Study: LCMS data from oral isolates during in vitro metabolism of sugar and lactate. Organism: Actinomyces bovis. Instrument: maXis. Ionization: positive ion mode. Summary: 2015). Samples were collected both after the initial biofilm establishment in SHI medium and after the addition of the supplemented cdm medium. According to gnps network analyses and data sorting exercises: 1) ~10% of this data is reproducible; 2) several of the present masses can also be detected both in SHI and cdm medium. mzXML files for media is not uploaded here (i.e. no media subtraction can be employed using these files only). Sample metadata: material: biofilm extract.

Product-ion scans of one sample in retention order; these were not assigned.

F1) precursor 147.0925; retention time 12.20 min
1) 104.051   116
2) 105.954   112
3) 118.069   117
4) 123.966   108
5) 131.066   145
6) 133.960   183
7) 134.095   398
8) 134.960   119
9) 135.104   1000
10) 147.092   149

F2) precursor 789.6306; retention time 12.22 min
1) 124.998   131
2) 184.073   1000
3) 185.071   203
4) 250.174   118
5) 261.158   167
6) 603.524   120
7) 611.552   116
8) 720.964   113
9) 786.950   116
10) 787.666   141

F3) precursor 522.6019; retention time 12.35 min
1) 184.072   35
2) 202.083   41
3) 248.876   39
4) 265.265   48
5) 270.311   64
6) 272.319   50
7) 296.900   37
8) 319.921   34
9) 420.822   35
10) 522.597   1000

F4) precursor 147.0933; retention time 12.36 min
1) 93.064   110
2) 103.954   106
3) 105.954   91
4) 121.965   106
5) 123.963   163
6) 131.962   156
7) 133.958   171
8) 134.097   251
9) 135.104   1000
10) 137.943   93

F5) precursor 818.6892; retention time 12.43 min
1) 124.986   97
2) 184.072   1000
3) 243.946   75
4) 461.278   83
5) 570.533   77
6) 639.580   78
7) 725.809   78
8) 814.672   74
9) 815.697   81
10) 816.705   214

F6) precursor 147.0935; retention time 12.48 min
1) 98.963   82
2) 103.954   94
3) 120.082   240
4) 121.079   82
5) 121.965   90
6) 123.970   157
7) 128.951   79
8) 134.093   234
9) 135.104   1000
10) 147.092   89

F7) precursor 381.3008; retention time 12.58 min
1) 107.967   66
2) 135.002   74
3) 171.035   114
4) 175.951   86
5) 180.173   85
6) 184.079   78
7) 245.038   77
8) 313.332   92
9) 314.132   61
10) 381.295   1000

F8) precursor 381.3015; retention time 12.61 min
1) 159.031   31
2) 177.055   46
3) 179.018   32
4) 206.004   36
5) 226.946   32
6) 235.128   28
7) 275.895   28
8) 314.997   29
9) 337.167   30
10) 381.296   1000

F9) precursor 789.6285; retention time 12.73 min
1) 125.000   96
2) 135.003   104
3) 184.073   1000
4) 185.081   189
5) 186.067   112
6) 192.919   88
7) 226.955   244
8) 575.508   83
9) 583.860   87
10) 787.707   85

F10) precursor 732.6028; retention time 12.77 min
1) 184.074   1000
2) 185.074   133
3) 243.934   112
4) 308.301   111
5) 589.557   244
6) 590.553   137
7) 591.565   271
8) 592.575   137
9) 730.570   138
10) 732.594   157

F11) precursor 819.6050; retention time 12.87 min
1) 95.081   81
2) 98.984   84
3) 146.988   143
4) 184.072   1000
5) 224.882   89
6) 638.573   85
7) 764.595   108
8) 815.700   185
9) 816.707   107
10) 817.664   342

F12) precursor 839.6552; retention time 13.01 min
1) 146.979   507
2) 184.073   1000
3) 226.948   245
4) 652.596   229
5) 654.612   251
6) 657.606   272
7) 836.587   213
8) 836.634   213
9) 837.679   416
10) 839.667   413

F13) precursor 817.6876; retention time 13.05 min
1) 184.074   1000
2) 185.077   85
3) 186.073   79
4) 296.904   63
5) 745.604   64
6) 762.576   61
7) 814.645   96
8) 814.686   116
9) 815.697   124
10) 817.677   146

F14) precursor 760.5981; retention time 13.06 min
1) 184.074   1000
2) 185.075   141
3) 186.075   141
4) 200.953   152
5) 226.955   185
6) 247.011   126
7) 329.233   131
8) 421.881   152
9) 757.492   129
10) 760.593   349

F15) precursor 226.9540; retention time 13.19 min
1) 98.961   922
2) 111.121   609
3) 142.126   922
4) 145.955   688
5) 167.143   1000
6) 168.076   1000
7) 184.202   688
8) 197.104   797
9) 210.118   937
10) 225.133   625

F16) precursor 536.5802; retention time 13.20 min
1) 135.002   142
2) 282.279   166
3) 283.299   152
4) 284.302   154
5) 285.297   178
6) 354.382   142
7) 385.081   147
8) 493.548   149
9) 534.496   181
10) 536.579   1000

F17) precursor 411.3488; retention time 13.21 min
1) 171.025   77
2) 184.072   101
3) 240.916   124
4) 264.265   121
5) 265.272   96
6) 279.287   88
7) 302.143   77
8) 326.987   74
9) 345.225   85
10) 411.345   1000

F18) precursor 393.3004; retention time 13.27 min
1) 149.023   302
2) 150.097   90
3) 167.033   75
4) 184.071   151
5) 243.949   65
6) 320.239   101
7) 374.943   82
8) 391.276   70
9) 391.335   86
10) 393.296   1000

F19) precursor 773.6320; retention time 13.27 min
1) 158.965   183
2) 184.073   672
3) 195.095   209
4) 226.948   328
5) 362.934   261
6) 413.266   137
7) 489.352   221
8) 490.347   137
9) 517.384   143
10) 773.623   1000

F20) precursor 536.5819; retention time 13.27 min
1) 150.124   105
2) 166.159   90
3) 202.984   82
4) 262.930   87
5) 294.949   78
6) 304.934   92
7) 408.789   84
8) 459.348   78
9) 478.273   100
10) 536.576   1000

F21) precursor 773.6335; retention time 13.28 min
1) 155.105   435
2) 184.072   1000
3) 226.950   587
4) 413.259   407
5) 459.235   384
6) 467.377   401
7) 489.355   384
8) 490.355   435
9) 498.897   452
10) 516.372   469

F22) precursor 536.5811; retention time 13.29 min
1) 265.966   70
2) 282.957   85
3) 284.295   121
4) 285.296   69
5) 362.880   70
6) 368.386   73
7) 401.937   76
8) 489.810   87
9) 533.837   97
10) 536.578   1000

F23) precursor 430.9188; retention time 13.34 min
1) 134.998   98
2) 159.008   91
3) 161.025   96
4) 226.952   1000
5) 228.953   92
6) 275.901   89
7) 349.193   109
8) 365.143   87
9) 398.278   104
10) 429.318   87

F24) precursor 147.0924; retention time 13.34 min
1) 103.956   63
2) 105.953   127
3) 120.081   65
4) 121.965   200
5) 122.097   65
6) 123.964   171
7) 131.960   64
8) 134.096   365
9) 135.103   1000
10) 147.091   93

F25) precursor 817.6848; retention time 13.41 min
1) 135.003   219
2) 184.073   1000
3) 226.953   210
4) 270.979   351
5) 284.926   156
6) 336.981   147
7) 599.852   145
8) 677.668   141
9) 815.642   147
10) 815.703   167

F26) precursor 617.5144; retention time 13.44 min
1) 216.919   643
2) 217.923   589
3) 226.954   670
4) 252.266   607
5) 268.977   554
6) 269.963   554
7) 270.978   1000
8) 289.997   616
9) 353.921   795
10) 458.973   625

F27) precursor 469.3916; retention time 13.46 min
1) 129.985   697
2) 137.005   758
3) 158.966   727
4) 197.974   788
5) 200.951   970
6) 226.952   712
7) 336.929   939
8) 437.303   834
9) 467.243   1000
10) 467.383   803

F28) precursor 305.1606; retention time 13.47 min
1) 168.995   68
2) 202.866   68
3) 218.864   58
4) 218.914   66
5) 232.126   55
6) 247.124   68
7) 259.104   39
8) 303.143   73
9) 303.178   41
10) 305.157   1000

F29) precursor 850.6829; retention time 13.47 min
1) 184.076   140
2) 379.923   138
3) 589.394   147
4) 596.970   163
5) 680.562   151
6) 684.654   167
7) 685.657   234
8) 719.842   183
9) 847.629   154
10) 850.674   1000

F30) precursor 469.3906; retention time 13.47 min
1) 226.952   62
2) 227.969   70
3) 265.961   84
4) 267.051   62
5) 270.971   74
6) 367.291   69
7) 403.774   73
8) 425.313   74
9) 467.277   78
10) 469.387   1000

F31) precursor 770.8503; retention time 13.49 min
1) 155.105   638
2) 184.072   837
3) 226.949   650
4) 228.968   456
5) 341.305   406
6) 393.921   400
7) 431.004   475
8) 489.348   1000
9) 517.376   619
10) 726.829   462

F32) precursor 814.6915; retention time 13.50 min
1) 146.982   205
2) 150.127   474
3) 184.074   1000
4) 200.950   135
5) 226.956   172
6) 264.267   388
7) 282.278   233
8) 796.665   246
9) 811.664   176
10) 812.665   140

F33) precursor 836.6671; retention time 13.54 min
1) 158.964   818
2) 173.076   676
3) 174.078   500
4) 184.075   926
5) 226.954   1000
6) 494.309   602
7) 566.893   602
8) 650.585   655
9) 702.847   770
10) 833.641   703

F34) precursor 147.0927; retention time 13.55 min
1) 103.956   109
2) 105.953   128
3) 108.060   48
4) 120.081   218
5) 121.966   106
6) 123.965   161
7) 131.961   75
8) 133.958   187
9) 134.096   324
10) 135.104   1000

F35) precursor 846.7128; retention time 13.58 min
1) 216.916   542
2) 226.952   830
3) 264.263   721
4) 282.279   922
5) 292.299   481
6) 303.951   473
7) 600.486   558
8) 666.630   535
9) 684.650   1000
10) 844.532   504

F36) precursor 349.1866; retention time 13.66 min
1) 197.974   120
2) 198.978   78
3) 268.077   106
4) 347.169   111
5) 349.182   1000

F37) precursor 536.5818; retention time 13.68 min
1) 116.105   405
2) 135.001   258
3) 150.136   286
4) 226.951   373
5) 227.960   263
6) 262.859   267
7) 284.298   1000
8) 318.791   263
9) 369.154   281
10) 492.553   470

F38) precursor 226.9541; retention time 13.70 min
1) 143.958   328
2) 149.136   317
3) 156.970   361
4) 158.963   1000
5) 167.179   317
6) 184.088   344
7) 184.204   863
8) 209.106   410
9) 225.118   322
10) 225.141   350

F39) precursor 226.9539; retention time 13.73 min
1) 90.978   702
2) 116.969   692
3) 128.140   649
4) 158.960   936
5) 160.964   585
6) 161.973   649
7) 170.076   681
8) 184.205   617
9) 199.116   681
10) 225.143   1000

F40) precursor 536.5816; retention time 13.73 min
1) 200.954   72
2) 215.083   60
3) 216.921   61
4) 264.281   56
5) 270.970   59
6) 282.271   46
7) 284.298   236
8) 329.891   57
9) 401.969   49
10) 536.577   1000

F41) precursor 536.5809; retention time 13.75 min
1) 135.005   101
2) 158.969   52
3) 175.953   51
4) 226.943   57
5) 264.258   49
6) 284.294   131
7) 285.296   148
8) 401.928   50
9) 489.233   50
10) 536.575   1000

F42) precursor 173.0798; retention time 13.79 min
1) 134.095   58
2) 135.102   68
3) 148.978   74
4) 158.096   78
5) 158.968   56
6) 159.099   51
7) 160.100   80
8) 162.029   41
9) 173.079   1000

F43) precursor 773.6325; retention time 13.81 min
1) 155.106   201
2) 195.101   325
3) 215.144   150
4) 226.954   235
5) 433.247   209
6) 489.353   233
7) 498.903   221
8) 579.532   177
9) 771.612   304
10) 773.627   1000

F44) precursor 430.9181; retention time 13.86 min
1) 136.110   139
2) 150.132   95
3) 158.964   245
4) 226.745   148
5) 226.951   1000
6) 295.090   113
7) 366.964   97
8) 428.225   141
9) 428.299   97
10) 429.319   118

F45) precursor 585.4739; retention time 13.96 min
1) 175.033   146
2) 175.950   134
3) 243.937   134
4) 391.906   125
5) 447.897   179
6) 450.993   141
7) 516.929   222
8) 539.995   156
9) 582.366   167
10) 585.468   1000

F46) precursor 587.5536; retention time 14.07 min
1) 135.010   95
2) 257.933   58
3) 270.986   61
4) 295.887   75
5) 310.843   58
6) 314.998   71
7) 379.910   67
8) 553.873   89
9) 585.465   218
10) 587.548   1000

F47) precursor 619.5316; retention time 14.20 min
1) 182.031   305
2) 226.947   687
3) 331.951   407
4) 375.961   271
5) 394.969   271
6) 475.991   610
7) 476.999   318
8) 477.983   458
9) 540.001   1000
10) 558.009   339

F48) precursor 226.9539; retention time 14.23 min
1) 97.104   287
2) 106.065   320
3) 110.057   268
4) 115.964   208
5) 142.161   232
6) 158.965   1000
7) 170.081   268
8) 184.209   528
9) 184.991   222
10) 225.133   241

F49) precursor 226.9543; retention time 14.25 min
1) 114.963   625
2) 118.054   708
3) 149.126   625
4) 158.964   1000
5) 166.069   604
6) 182.964   656
7) 194.098   635
8) 208.167   615
9) 211.134   615
10) 225.139   687

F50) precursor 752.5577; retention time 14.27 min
1) 158.963   123
2) 619.517   231
3) 662.107   91
4) 693.349   93
5) 709.377   902
6) 710.382   1000
7) 711.378   799
8) 712.375   506
9) 750.171   95
10) 752.553   143

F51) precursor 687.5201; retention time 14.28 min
1) 129.988   111
2) 135.006   122
3) 200.951   117
4) 237.910   126
5) 270.977   147
6) 297.834   119
7) 317.205   136
8) 619.524   1000
9) 620.524   778
10) 628.785   143

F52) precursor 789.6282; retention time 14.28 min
1) 211.100   141
2) 216.919   270
3) 239.238   141
4) 243.938   217
5) 249.112   147
6) 432.899   215
7) 619.537   141
8) 636.509   152
9) 710.376   194
10) 789.618   1000

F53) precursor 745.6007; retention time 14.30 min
1) 135.000   188
2) 200.952   144
3) 270.979   167
4) 420.890   161
5) 472.908   119
6) 474.065   149
7) 619.524   163
8) 693.362   203
9) 709.379   1000
10) 743.575   123

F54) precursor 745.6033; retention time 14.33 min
1) 135.004   234
2) 200.953   178
3) 218.917   114
4) 243.943   133
5) 293.130   138
6) 489.355   164
7) 521.223   129
8) 619.531   187
9) 620.539   125
10) 709.380   1000

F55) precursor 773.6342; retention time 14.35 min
1) 195.099   125
2) 226.952   97
3) 489.350   102
4) 495.406   94
5) 517.378   75
6) 518.384   79
7) 579.529   79
8) 580.530   97
9) 771.623   130
10) 773.625   1000

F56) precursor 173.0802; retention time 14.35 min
1) 117.053   62
2) 146.080   46
3) 148.977   42
4) 150.972   50
5) 159.094   76
6) 160.092   55
7) 173.078   1000

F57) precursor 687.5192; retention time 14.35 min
1) 123.047   90
2) 150.129   95
3) 158.963   87
4) 301.279   105
5) 619.526   1000
6) 620.525   973
7) 621.517   171
8) 685.440   149
9) 685.496   143
10) 685.535   197

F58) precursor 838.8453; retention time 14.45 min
1) 184.074   242
2) 201.971   147
3) 226.950   1000
4) 362.924   301
5) 566.879   171
6) 702.854   168
7) 773.620   292
8) 773.765   145
9) 774.530   194
10) 835.668   199

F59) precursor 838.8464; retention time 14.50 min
1) 184.071   229
2) 226.951   1000
3) 227.951   176
4) 362.932   256
5) 634.868   247
6) 702.868   174
7) 773.626   391
8) 774.544   284
9) 774.628   356
10) 836.515   176
